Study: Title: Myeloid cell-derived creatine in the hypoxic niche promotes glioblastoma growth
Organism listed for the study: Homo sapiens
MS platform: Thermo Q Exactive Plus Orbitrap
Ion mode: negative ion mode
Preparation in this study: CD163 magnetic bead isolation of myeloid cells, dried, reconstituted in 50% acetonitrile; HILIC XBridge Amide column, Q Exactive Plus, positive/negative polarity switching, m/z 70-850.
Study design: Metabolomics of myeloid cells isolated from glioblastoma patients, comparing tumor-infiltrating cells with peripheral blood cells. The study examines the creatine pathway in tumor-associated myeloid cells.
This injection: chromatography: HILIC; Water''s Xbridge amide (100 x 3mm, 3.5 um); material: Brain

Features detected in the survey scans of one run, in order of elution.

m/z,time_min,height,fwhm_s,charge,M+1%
171.066,15.38,1.9e5,68,-,-
113.036,15.38,1.6e5,52,-,-
145.051,15.41,1.7e6,10,-,-
145.109,15.41,6.0e5,17,-,-
145.085,15.41,3.5e5,19,-,-
97.077,15.41,3.5e5,23,-,-
126.031,15.41,3.2e5,307,-,-
171.114,15.41,2.3e5,31,-,-
221.030,15.41,1.6e5,33,-,-
281.031,15.44,3.7e5,29,-,-
127.051,15.44,2.5e5,142,-,-
188.056,15.44,2.2e5,33,-,-
60.993,15.44,1.6e5,31,-,-
247.037,15.44,1.5e5,27,-,-
206.067,15.44,1.4e5,52,-,-
284.268,15.47,1.2e5,25,-,-
219.030,15.51,2.6e5,27,-,-
244.078,15.51,2.3e5,31,-,-
134.017,15.51,1.3e5,29,-,-
105.038,15.51,1.2e5,23,-,-
112.986,15.54,2.9e6,35,-,-
130.051,15.54,3.7e5,87,-,-
191.020,15.54,3.6e5,74,-,-
227.005,15.54,1.6e5,14,-,-
169.877,15.54,1.1e5,14,-,-
106.023,15.54,9.9e4,35,-,-
71.014,15.57,2.7e5,107,-,-
167.021,15.57,1.2e5,35,-,-
159.077,15.57,1.2e5,17,-,-
118.030,15.57,8.5e4,55,-,-
181.075,15.60,1.7e5,16,-,-
203.057,15.60,1.6e5,19,-,-
236.077,15.60,1.4e5,23,-,-
161.093,15.60,1.1e5,16,-,-
126.056,15.64,2.3e5,105,-,-
125.900,15.64,1.7e5,21,-,-
175.109,15.64,1.6e5,21,-,-
232.902,15.64,1.2e5,47,-,-
185.045,15.64,9.3e4,25,-,-
65.998,15.64,7.0e4,23,-,-
111.020,15.67,1.3e6,215,-,-
197.093,15.67,8.6e4,41,-,-
286.105,15.70,1.2e5,21,-,-
253.093,15.70,1.0e5,78,-,-
104.035,15.73,2.3e6,19,-,-
307.151,15.73,1.4e6,16,1,13
230.151,15.73,8.3e4,14,-,-
113.989,15.73,7.3e4,39,-,-
136.999,15.77,1.2e6,25,-,-
264.072,15.77,1.2e5,14,-,-
270.899,15.77,6.8e4,21,-,-
203.029,15.77,6.7e4,18,-,-
119.070,15.77,6.7e4,25,-,-
325.185,15.77,6.3e4,17,-,-
97.041,15.80,8.4e4,59,-,-
216.928,15.80,8.0e4,21,-,-
143.021,15.80,7.1e4,29,-,-
173.082,15.80,6.8e4,31,-,-
218.963,15.80,5.6e4,25,-,-
398.105,15.83,1.4e5,31,-,-
242.080,15.83,7.0e4,16,-,-
293.177,15.83,6.7e4,35,-,-
169.877,15.86,1.2e5,33,-,-
233.978,15.86,8.1e4,25,-,-
267.233,15.86,7.6e4,23,-,-
118.999,15.86,6.8e4,45,-,-
142.996,15.86,6.0e4,12,-,-
80.975,15.86,3.5e4,16,-,-
125.900,15.90,1.8e5,16,-,-
89.027,15.90,1.2e5,29,-,-
174.041,15.90,1.1e5,45,-,-
98.974,15.90,9.4e4,25,-,-
256.961,15.90,5.2e4,19,-,-
91.004,15.93,2.5e5,29,-,-
114.936,15.93,1.9e5,41,-,-
207.051,15.93,8.2e4,12,-,-
218.067,15.93,8.1e4,37,-,-
119.039,15.96,1.6e5,37,-,-
292.946,15.96,9.0e4,16,-,-
136.863,15.96,7.4e4,19,-,-
118.076,15.99,7.4e4,23,-,-
61.020,15.99,7.2e4,10,-,-
130.059,15.99,4.1e4,16,-,-
210.938,16.03,6.1e4,27,-,-
69.009,16.06,6.5e4,33,-,-
156.030,16.06,5.6e4,35,-,-
162.041,16.06,5.4e4,21,-,-
328.237,16.09,1.1e5,57,-,-
154.928,16.09,7.8e4,59,-,-
112.986,16.12,1.9e6,27,-,-
122.024,16.12,1.7e5,18,-,-
89.021,16.12,1.7e5,68,-,-
119.030,16.12,1.3e5,39,-,-
104.035,16.16,2.1e6,12,-,-
125.900,16.16,1.4e5,23,-,-
173.129,16.16,1.0e5,25,-,-
61.020,16.16,6.3e4,14,-,-
130.051,16.19,2.7e5,25,-,-
254.968,16.19,6.6e4,49,-,-
269.249,16.19,6.2e4,16,-,-
